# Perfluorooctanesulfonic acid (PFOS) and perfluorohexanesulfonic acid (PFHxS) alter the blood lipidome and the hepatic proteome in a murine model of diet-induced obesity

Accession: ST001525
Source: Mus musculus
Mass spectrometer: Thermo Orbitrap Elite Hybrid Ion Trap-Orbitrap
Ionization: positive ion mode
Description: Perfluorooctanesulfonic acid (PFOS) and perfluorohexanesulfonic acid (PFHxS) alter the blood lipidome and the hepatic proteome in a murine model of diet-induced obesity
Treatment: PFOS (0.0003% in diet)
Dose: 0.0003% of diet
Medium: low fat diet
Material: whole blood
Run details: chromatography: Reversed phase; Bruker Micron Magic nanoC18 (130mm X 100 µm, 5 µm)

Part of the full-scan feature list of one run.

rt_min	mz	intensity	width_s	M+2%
23.10	360.207	6.6e3	11	-
23.10	382.188	5.8e3	12	-
23.10	609.309	5.8e3	15	-
23.10	368.720	4.9e3	11	-
23.10	543.301	4.8e3	12	-
23.10	647.158	4.6e3	11	-
23.10	587.327	4.4e3	12	-
23.10	565.283	4.2e3	15	-
23.10	379.711	3.6e3	11	-
23.10	377.233	2.6e3	11	-
23.10	625.176	2.4e3	11	-
23.10	379.180	2.0e3	16	-
23.10	499.275	2.0e3	14	-
23.10	604.354	2.0e3	17	-
23.10	666.390	1.8e3	12	-
23.10	632.357	1.2e3	11	-
23.10	560.327	1.1e3	17	-
23.14	371.198	4.6e3	11	-
23.14	521.257	2.0e3	15	-
23.17	457.264	4.7e3	24	-
23.17	468.255	3.0e3	24	-
23.17	676.383	9.5e2	16	-
23.17	930.548	8.1e2	16	-
23.17	540.330	8.1e2	24	-
23.20	465.778	3.8e3	24	-
23.25	696.437	1.8e4	11	9
23.25	679.411	6.7e3	11	-
23.25	701.393	6.5e3	11	-
23.25	476.769	2.3e3	26	-
23.25	474.291	1.9e3	24	-
23.25	547.332	1.4e3	12	-
23.25	476.238	1.3e3	29	-
23.25	503.306	1.2e3	11	-
23.25	351.200	9.6e2	13	-
23.25	356.280	8.3e2	55	-
23.27	479.246	4.9e3	21	-
23.27	434.882	3.7e3	23	-
23.27	569.314	2.3e3	12	-
23.27	362.191	1.4e3	13	-
23.27	459.172	1.3e3	322	-
